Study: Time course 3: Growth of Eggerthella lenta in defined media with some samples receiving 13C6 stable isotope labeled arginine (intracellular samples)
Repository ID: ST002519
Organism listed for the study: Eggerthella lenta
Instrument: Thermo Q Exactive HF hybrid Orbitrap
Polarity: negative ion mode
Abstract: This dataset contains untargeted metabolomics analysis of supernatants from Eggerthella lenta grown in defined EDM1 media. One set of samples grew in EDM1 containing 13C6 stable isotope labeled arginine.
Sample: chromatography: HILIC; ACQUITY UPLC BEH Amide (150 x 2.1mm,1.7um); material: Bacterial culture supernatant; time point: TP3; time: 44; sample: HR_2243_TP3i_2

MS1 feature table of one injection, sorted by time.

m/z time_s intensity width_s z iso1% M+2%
346.8431 577 4.0e4 21 - - -
194.9001 577 2.2e4 8 - - -
156.0304 577 1.6e4 33 - - -
387.9735 578 5.2e4 10 - - -
444.8203 578 3.7e4 22 - - -
485.9506 578 3.6e4 8 - - -
487.9458 578 2.1e4 9 - - -
90.9883 579 5.7e4 7 - - -
280.0433 579 3.8e4 4 - - -
389.9689 579 2.3e4 9 - - -
117.9287 579 1.5e5 26 - - -
290.0366 579 4.0e4 5 - - -
289.0334 579 3.6e4 5 - - -
284.0302 579 3.1e4 11 - - -
507.9326 579 2.2e4 8 - - -
116.9049 579 2.1e4 19 - - -
88.9881 579 1.9e4 29 - - -
291.0401 579 1.9e4 5 - - -
92.9291 580 2.5e4 10 - - -
336.0019 580 2.1e4 7 - - -
605.9097 580 1.8e4 7 - - -
192.9289 581 1.4e5 14 - - -
146.9236 581 1.2e5 13 - - -
90.9337 581 6.2e4 14 - - -
194.9244 581 5.9e4 13 - - -
91.0201 581 5.7e4 5 - - -
148.9391 582 2.0e4 8 - - -
148.9188 582 4.4e4 13 - - -
296.8718 582 3.0e4 13 - - -
194.9982 582 1.7e4 14 - - -
250.8664 582 1.6e4 5 - - -
130.0510 583 1.8e5 5 - - -
198.8944 583 4.7e4 14 - - -
96.9734 583 3.0e4 8 - - -
318.8539 583 1.6e4 13 - - -
448.8161 583 1.5e4 10 - - -
178.8844 584 1.0e5 16 - - -
357.0436 584 6.8e4 5 - - -
446.8208 584 3.2e4 13 - - -
117.9192 585 3.5e4 45 - - -
231.8646 585 2.4e4 11 - - -
134.8652 585 2.4e4 12 - - -
348.8435 585 2.4e4 13 - - -
212.0171 585 1.5e4 42 - - -
197.8951 585 1.1e5 16 - - -
210.9626 585 5.4e4 14 - - -
90.9874 585 5.4e4 12 - - -
142.9290 585 3.2e4 18 - - -
61.9791 585 3.0e4 14 - - -
266.8825 585 1.8e4 11 - - -
231.9447 585 1.7e4 15 - - -
98.9491 585 1.6e4 33 - - -
231.9210 585 1.6e4 4 - - -
118.0510 586 2.0e5 5 - - -
130.0510 586 1.8e5 3 - - -
111.0201 586 1.7e5 8 - - -
257.0459 586 8.8e4 4 - - -
194.9005 586 6.4e4 15 - - -
362.8758 586 4.7e4 21 1 30 -
355.0231 587 5.3e4 3 - - -
132.8679 587 2.7e4 17 - - -
259.8587 587 2.2e4 11 - - -
116.9962 587 1.7e4 27 - - -
248.9220 588 9.4e4 16 - - -
294.8717 588 5.4e4 12 - - -
284.9162 588 4.3e4 20 - - -
510.8598 588 3.1e4 20 - - -
155.8658 588 2.3e4 8 - - -
414.8313 588 2.0e4 10 - - -
154.9050 588 1.9e4 14 - - -
368.8251 588 1.7e4 13 - - -
630.8193 588 1.6e4 13 - - -
112.9374 589 1.6e5 3 - - -
134.8947 589 1.0e5 12 - - -
129.0558 589 9.8e4 134 1 12 -
194.9060 589 7.9e4 24 - - -
336.8878 589 6.0e4 18 - - -
91.0054 589 4.5e4 6 - - -
119.0350 589 3.7e4 59 - - -
136.8917 589 3.0e4 12 - - -
215.8690 589 2.5e4 11 - - -
232.9448 589 2.1e4 11 - - -
116.9313 589 1.8e4 8 - - -
564.7793 589 1.8e4 10 - - -
270.9888 590 1.5e4 3 - - -
89.0245 590 2.1e5 4 - - -
434.8649 590 4.5e4 20 - - -
181.9473 590 4.3e4 13 - - -
316.8538 590 3.8e4 14 - - -
532.8424 590 3.4e4 12 - - -
153.8687 590 2.4e4 9 - - -
466.8023 590 2.1e4 18 - - -
456.8470 590 1.6e4 10 - - -
146.9660 591 7.1e4 8 - - -
96.9878 591 5.9e4 8 - - -
96.9529 591 5.3e4 8 - - -
179.8922 591 4.1e4 13 - - -
296.8203 591 4.0e4 8 - - -
61.9975 591 3.4e4 10 - - -
264.8822 591 1.8e4 11 - - -
116.9209 592 1.3e5 5 - - -
237.8978 592 6.1e4 15 - - -
142.9752 592 4.9e4 18 - - -
91.0085 592 2.3e4 5 - - -
387.0546 592 1.7e4 5 - - -
608.0821 593 8.0e4 4 - - -
607.0788 593 7.5e4 4 - - -
609.0855 593 5.9e4 4 1 45 -
96.9515 593 4.2e4 3 - - -
606.0754 593 3.2e4 3 - - -
111.0201 594 1.9e5 16 - - -
120.0124 594 1.8e5 4 - - -
456.9534 594 8.2e4 3 - - -
91.0194 594 5.9e4 4 - - -
390.9138 594 2.1e4 3 - - -
338.9421 594 1.4e5 4 - - -
260.9987 594 1.2e5 4 - - -
358.9759 594 1.2e5 4 - - -
242.0269 594 1.2e5 4 - - -
434.9711 594 6.6e4 3 - - -
151.9845 594 5.5e4 3 - - -
191.0198 594 5.2e4 7 - - -
203.9428 594 5.1e4 3 - - -
74.0072 594 2.8e4 2 - - -
490.8908 594 1.9e4 3 - - -
328.9865 594 1.6e4 3 - - -
202.9292 594 1.6e4 14 - - -
86.0249 594 1.5e4 3 - - -
338.9798 595 4.5e4 3 - - -
595.0370 595 2.9e4 4 - - -
116.9964 595 1.7e4 29 - - -
98.9392 596 5.5e4 13 - - -
358.9657 596 3.6e4 4 - - -
231.9961 596 3.4e4 30 - - -
195.9270 596 1.7e5 4 - - -
97.9595 596 1.3e5 4 - - -
145.9237 596 7.2e4 55 1 19 -
79.9573 596 5.0e4 4 - - -
251.9039 596 4.4e4 3 - - -
142.9290 596 3.8e4 28 - - -
133.0667 596 3.6e4 17 - - -
251.8676 596 3.5e4 3 - - -
164.9476 596 2.4e4 6 - - -
260.8396 597 2.1e5 3 1 12 9
130.0510 597 1.9e5 12 - - -
261.8358 597 1.6e5 3 - - -
179.8826 597 1.5e5 4 - - -
276.8425 597 1.2e5 3 - - -
176.9170 597 1.0e5 3 - - -
314.8773 597 1.0e5 3 - - -
257.8453 597 9.0e4 3 - - -
101.9339 597 8.9e4 40 - - -
233.9302 597 7.6e4 27 - - -
197.8856 597 6.8e4 4 - - -
153.8686 597 5.1e4 15 - - -
336.8591 597 4.5e4 3 - - -
102.9320 597 2.1e4 30 - - -
117.0431 597 1.9e4 20 - - -
180.8829 597 1.9e4 4 - - -
145.9418 597 1.8e4 23 - - -
142.9443 597 1.8e4 4 - - -
232.8836 597 1.8e4 4 - - -
64.9604 597 1.8e4 3 - - -
135.8948 597 1.6e4 39 - - -
198.8810 597 1.6e4 6 - - -
237.8883 598 1.7e5 6 - - -
134.8947 598 1.3e5 26 - - -
294.8624 598 8.1e4 6 1 14 -
218.9053 598 4.4e4 5 - - -
314.8866 598 3.8e4 6 - - -
174.9376 598 2.4e4 4 - - -
155.8657 598 2.4e4 16 - - -
157.9314 598 2.0e4 12 - - -
162.9139 598 1.8e4 17 - - -
143.9521 598 1.7e4 11 - - -
346.8242 598 1.5e4 7 - - -
229.9374 598 1.5e5 29 - - -
216.9189 598 1.1e5 10 - - -
186.9341 598 3.2e4 26 - - -
185.9475 598 3.0e4 27 - - -
276.8518 598 2.3e4 7 - - -
336.8689 598 2.2e4 6 - - -
238.8883 598 1.9e4 4 - - -
212.0204 598 1.5e4 17 - - -
314.8962 599 6.8e4 9 - - -
188.9417 599 5.2e4 29 1 18 -
316.8445 599 2.4e4 6 - - -
292.9144 599 1.7e4 9 - - -
161.9137 602 1.3e5 20 - - -
216.8539 602 1.1e5 19 - - -
296.8204 602 4.4e4 9 1 22 -
136.8917 602 4.0e4 25 - - -
217.8542 602 2.8e4 16 - - -
189.9318 602 2.3e4 25 - - -
336.8784 602 2.1e4 8 - - -
115.9433 602 1.9e4 49 - - -
567.0559 602 1.9e4 2 - - -
566.0522 602 1.6e4 4 - - -
116.0718 602 1.4e5 50 - - -
181.9379 602 4.6e4 14 - - -
